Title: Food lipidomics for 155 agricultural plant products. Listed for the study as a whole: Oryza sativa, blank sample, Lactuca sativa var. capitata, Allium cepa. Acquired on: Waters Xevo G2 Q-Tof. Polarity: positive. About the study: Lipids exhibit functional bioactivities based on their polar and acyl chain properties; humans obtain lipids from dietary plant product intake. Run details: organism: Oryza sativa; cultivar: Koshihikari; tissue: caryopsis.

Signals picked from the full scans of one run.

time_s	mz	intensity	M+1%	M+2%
160	193.124	6.9e2	-	-
160	340.289	6.8e2	-	-
162	271.273	1.3e3	-	-
162	267.150	7.7e2	-	-
162	134.116	7.0e2	-	-
162	197.117	6.8e2	-	-
162	205.086	1.2e3	-	-
162	255.162	9.0e2	-	-
162	102.090	5.9e2	-	-
162	183.104	1.5e3	-	-
162	283.262	1.2e3	-	-
162	153.089	8.4e2	-	-
162	237.156	6.1e2	-	-
162	276.179	6.0e2	-	-
162	283.154	5.9e2	-	-
163	157.086	1.5e3	-	-
163	244.156	9.2e2	-	-
163	199.100	7.3e2	-	-
163	255.123	6.8e2	-	-
163	311.187	6.6e2	-	-
163	392.285	6.0e2	-	-
163	311.296	9.5e2	-	-
163	121.123	8.7e2	-	-
163	318.187	6.7e2	-	-
163	141.090	1.2e3	-	-
163	246.173	1.0e3	-	-
163	469.339	9.3e2	-	-
163	171.101	9.2e2	-	-
163	119.089	8.0e2	-	-
163	269.174	6.7e2	-	-
164	255.192	8.7e2	-	-
164	256.263	7.8e2	-	-
164	385.345	6.8e2	-	-
164	297.273	6.4e2	-	-
164	273.168	6.3e2	-	-
164	443.370	6.0e2	-	-
164	267.156	1.0e3	-	-
164	262.165	9.5e2	-	-
164	239.167	7.4e2	-	-
164	197.154	7.1e2	-	-
164	293.174	6.4e2	-	-
164	245.140	1.1e3	-	-
164	239.131	9.4e2	-	-
164	253.138	8.8e2	-	-
164	185.082	6.4e2	-	-
164	271.192	6.1e2	-	-
164	144.982	1.5e3	-	-
164	389.144	1.2e3	-	-
164	185.118	1.2e3	-	-
164	599.434	1.2e3	-	-
164	141.093	9.9e2	-	-
164	274.162	8.3e2	-	-
164	195.104	7.7e2	-	-
164	199.171	6.4e2	-	-
164	127.075	6.1e2	-	-
164	504.326	6.1e2	-	-
165	197.118	7.0e2	-	-
165	319.195	1.0e3	-	-
165	269.179	1.0e3	-	-
165	171.105	8.1e2	-	-
165	187.094	7.2e2	-	-
165	173.080	7.4e2	-	-
165	281.245	6.3e2	-	-
166	599.446	1.1e3	-	-
166	337.169	8.9e2	-	-
166	129.102	8.8e2	-	-
166	225.144	6.0e2	-	-
166	303.232	1.4e3	-	-
166	195.136	9.9e2	-	-
166	318.192	7.9e2	-	-
166	293.175	7.5e2	-	-
166	101.060	7.4e2	-	-
166	253.180	6.4e2	-	-
166	181.084	6.3e2	-	-
166	271.270	1.2e3	-	-
166	213.112	1.0e3	-	-
166	234.137	8.3e2	-	-
166	245.140	7.9e2	-	-
166	163.147	6.8e2	-	-
166	270.247	6.6e2	-	-
166	299.275	1.4e3	-	-
166	394.212	8.0e2	-	-
166	185.079	7.3e2	-	-
166	337.158	6.7e2	-	-
166	389.145	6.6e2	-	-
166	283.148	6.6e2	-	-
167	229.142	1.5e3	-	-
167	173.134	1.5e3	-	-
167	338.342	1.5e3	28	-
167	209.155	1.3e3	-	-
167	244.192	1.1e3	-	-
167	199.097	9.1e2	-	-
167	213.147	7.8e2	-	-
167	111.081	7.3e2	-	-
167	229.187	7.2e2	-	-
167	271.229	6.8e2	-	-
167	163.152	6.4e2	-	-
167	211.168	6.4e2	-	-
168	229.196	1.0e3	-	-
168	226.180	9.5e2	-	-
168	271.154	6.5e2	-	-
168	185.115	1.1e3	-	-
168	191.139	9.5e2	-	-
168	139.076	8.3e2	-	-
168	274.166	7.2e2	-	-
168	169.121	6.7e2	-	-
168	392.284	6.1e2	-	-
168	173.119	5.9e2	-	-
168	408.308	1.8e3	-	-
168	155.107	1.3e3	-	-
168	284.294	8.5e2	-	-
168	267.129	7.7e2	-	-
168	169.127	6.0e2	-	-
168	170.126	1.7e3	-	-
168	146.982	6.1e2	-	-
168	237.170	6.1e2	-	-
169	137.100	1.2e3	-	-
169	244.187	1.0e3	-	-
169	205.089	1.0e3	-	-
169	269.143	9.0e2	-	-
169	400.366	5.9e2	-	-
169	385.347	8.1e2	-	-
169	237.150	6.4e2	-	-
169	169.090	1.3e3	-	-
169	169.081	1.2e3	-	-
169	225.112	1.0e3	-	-
169	119.089	1.0e3	-	-
169	267.162	7.1e2	-	-
169	309.275	7.1e2	-	-
169	271.277	6.1e2	-	-
170	188.959	1.3e3	-	-
170	253.144	9.0e2	-	-
170	175.095	7.1e2	-	-
170	199.094	1.0e3	-	-
170	171.145	1.0e3	-	-
170	229.146	7.9e2	-	-
170	193.140	7.4e2	-	-
170	223.131	7.2e2	-	-
170	211.098	7.6e2	-	-
170	205.085	7.4e2	-	-
171	185.117	7.4e2	-	-
171	199.171	7.1e2	-	-
171	269.139	6.4e2	-	-
171	179.110	8.2e2	-	-
171	102.094	6.5e2	-	-
171	215.126	6.2e2	-	-
171	318.192	7.1e2	-	-
171	255.228	6.6e2	-	-
172	227.201	7.6e2	-	-
172	241.144	7.5e2	-	-
172	255.194	6.7e2	-	-
172	107.088	6.0e2	-	-
172	205.086	1.2e3	-	-
172	271.189	1.1e3	-	-
172	262.166	9.6e2	-	-
172	245.135	8.0e2	-	-
172	181.127	7.3e2	-	-
172	203.097	6.8e2	-	-
172	165.092	6.2e2	-	-
172	129.103	1.3e3	-	-
172	229.143	1.3e3	-	-
173	225.152	1.0e3	-	-
173	288.179	9.9e2	-	-
173	195.104	9.8e2	-	-
173	271.219	7.4e2	-	-
173	113.059	7.3e2	-	-
173	185.078	1.1e3	-	-
173	195.135	1.0e3	-	-
173	293.177	8.9e2	-	-
173	244.151	7.0e2	-	-
173	211.099	6.9e2	-	-
173	171.103	1.7e3	-	-
173	338.337	1.4e3	-	-
173	269.139	9.0e2	-	-
173	297.233	7.1e2	-	-
173	188.958	1.6e3	-	-
173	295.193	6.5e2	-	-
174	209.117	1.2e3	-	-
174	125.101	6.1e2	-	-
174	253.143	9.6e2	-	-
174	257.141	7.1e2	-	-
174	392.292	6.4e2	-	-
174	269.246	7.9e2	-	-
174	197.122	6.6e2	-	-
174	163.140	6.5e2	-	-
175	193.144	1.0e3	-	-
175	255.156	9.6e2	-	-
175	392.282	9.4e2	-	-
175	225.114	8.6e2	-	-
175	115.076	8.3e2	-	-
175	304.164	7.1e2	-	-
175	245.192	1.2e3	-	-
175	173.133	8.4e2	-	-
175	246.171	8.2e2	-	-
175	195.098	6.8e2	-	-
175	179.106	6.0e2	-	-
175	113.059	9.2e2	-	-
175	181.160	8.5e2	-	-
175	265.218	6.3e2	-	-
175	408.308	1.4e3	-	-
